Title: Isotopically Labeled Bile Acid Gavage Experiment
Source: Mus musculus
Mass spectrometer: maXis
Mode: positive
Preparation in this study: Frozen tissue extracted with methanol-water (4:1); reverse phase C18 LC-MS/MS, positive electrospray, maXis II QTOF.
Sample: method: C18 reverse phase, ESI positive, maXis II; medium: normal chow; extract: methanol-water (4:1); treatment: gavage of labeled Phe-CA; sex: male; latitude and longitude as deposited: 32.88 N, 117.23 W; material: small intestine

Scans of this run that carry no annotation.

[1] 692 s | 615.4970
pico 123.040 intens. 7, pico 137.055 intens. 4, pico 158.965 intens. 5, pico 181.081 intens. 3, pico 183.064 intens. 3, pico 205.044 intens. 5, pico 216.923 intens. 5, pico 218.918 intens. 2, pico 226.949 intens. 8, pico 237.105 intens. 3, pico 253.105 intens. 3, pico 313.273 intens. 4, pico 613.546 intens. 3, pico 615.497 intens. 100

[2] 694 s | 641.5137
pico 90.976 intens. 3, pico 158.962 intens. 3, pico 175.033 intens. 4, pico 181.084 intens. 4, pico 197.078 intens. 3, pico 201.051 intens. 3, pico 226.949 intens. 10, pico 303.223 intens. 4, pico 311.289 intens. 3, pico 337.267 intens. 3, pico 359.256 intens. 3, pico 361.271 intens. 3, pico 437.195 intens. 3, pico 641.511 intens. 100

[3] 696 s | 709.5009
pico 90.975 intens. 5, pico 137.057 intens. 7, pico 158.962 intens. 9, pico 197.076 intens. 5, pico 200.949 intens. 10, pico 216.922 intens. 10, pico 226.949 intens. 37, pico 298.974 intens. 8, pico 437.193 intens. 5, pico 641.511 intens. 100, pico 642.516 intens. 46, pico 643.521 intens. 8, pico 706.483 intens. 8, pico 706.836 intens. 5

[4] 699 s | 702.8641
pico 90.975 intens. 4, pico 158.963 intens. 22, pico 226.950 intens. 100, pico 227.953 intens. 4, pico 294.938 intens. 6, pico 362.925 intens. 13, pico 430.914 intens. 6

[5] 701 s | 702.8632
pico 90.976 intens. 5, pico 158.963 intens. 20, pico 226.950 intens. 100, pico 362.925 intens. 17, pico 430.912 intens. 8

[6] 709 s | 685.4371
pico 90.974 intens. 5, pico 123.042 intens. 3, pico 158.964 intens. 10, pico 181.081 intens. 5, pico 195.100 intens. 4, pico 200.950 intens. 7, pico 216.923 intens. 9, pico 218.920 intens. 3, pico 226.950 intens. 28, pico 277.140 intens. 4, pico 343.221 intens. 3, pico 362.924 intens. 3, pico 683.624 intens. 4, pico 685.435 intens. 100

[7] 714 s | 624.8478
pico 158.963 intens. 34, pico 200.952 intens. 16, pico 216.922 intens. 36, pico 218.922 intens. 7, pico 226.951 intens. 61, pico 352.894 intens. 6, pico 477.992 intens. 5, pico 540.002 intens. 11, pico 558.013 intens. 4, pico 622.030 intens. 100, pico 623.036 intens. 14

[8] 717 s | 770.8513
pico 90.975 intens. 6, pico 158.963 intens. 15, pico 226.950 intens. 100, pico 227.954 intens. 4, pico 294.938 intens. 5, pico 362.924 intens. 21, pico 430.913 intens. 11

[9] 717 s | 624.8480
pico 90.975 intens. 11, pico 158.962 intens. 27, pico 200.951 intens. 14, pico 216.922 intens. 40, pico 218.918 intens. 12, pico 226.950 intens. 64, pico 352.895 intens. 4, pico 540.005 intens. 10, pico 558.013 intens. 5, pico 622.029 intens. 100, pico 623.032 intens. 20

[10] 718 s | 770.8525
pico 90.975 intens. 5, pico 158.962 intens. 20, pico 226.950 intens. 100, pico 294.935 intens. 4, pico 362.925 intens. 20, pico 430.912 intens. 11

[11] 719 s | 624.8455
pico 90.977 intens. 11, pico 158.963 intens. 30, pico 200.951 intens. 11, pico 216.921 intens. 38, pico 218.920 intens. 7, pico 226.950 intens. 60, pico 352.897 intens. 7, pico 540.005 intens. 11, pico 558.016 intens. 5, pico 622.028 intens. 100, pico 623.025 intens. 12

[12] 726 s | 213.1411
pico 91.053 intens. 13, pico 111.037 intens. 33, pico 113.015 intens. 11, pico 115.010 intens. 15, pico 129.046 intens. 37, pico 144.982 intens. 16, pico 145.043 intens. 11, pico 147.038 intens. 13, pico 148.976 intens. 28, pico 158.972 intens. 19, pico 162.991 intens. 100, pico 164.990 intens. 32, pico 172.988 intens. 56, pico 174.986 intens. 19

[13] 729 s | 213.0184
pico 91.053 intens. 7, pico 111.036 intens. 5, pico 129.046 intens. 5, pico 144.981 intens. 6, pico 148.976 intens. 26, pico 150.974 intens. 9, pico 158.972 intens. 16, pico 160.969 intens. 8, pico 162.991 intens. 100, pico 164.989 intens. 35, pico 172.987 intens. 55, pico 174.985 intens. 18

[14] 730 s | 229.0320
pico 144.981 intens. 7, pico 162.991 intens. 100, pico 163.994 intens. 5, pico 164.989 intens. 54, pico 172.987 intens. 50, pico 174.985 intens. 28

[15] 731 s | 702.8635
pico 90.976 intens. 8, pico 158.963 intens. 28, pico 226.950 intens. 100, pico 227.953 intens. 6, pico 280.896 intens. 6, pico 282.892 intens. 5, pico 294.938 intens. 6, pico 362.923 intens. 16, pico 430.910 intens. 5

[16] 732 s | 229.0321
pico 116.951 intens. 8, pico 118.967 intens. 8, pico 128.961 intens. 6, pico 144.982 intens. 5, pico 146.980 intens. 4, pico 162.991 intens. 100, pico 163.995 intens. 5, pico 164.989 intens. 52, pico 172.987 intens. 49, pico 174.985 intens. 27
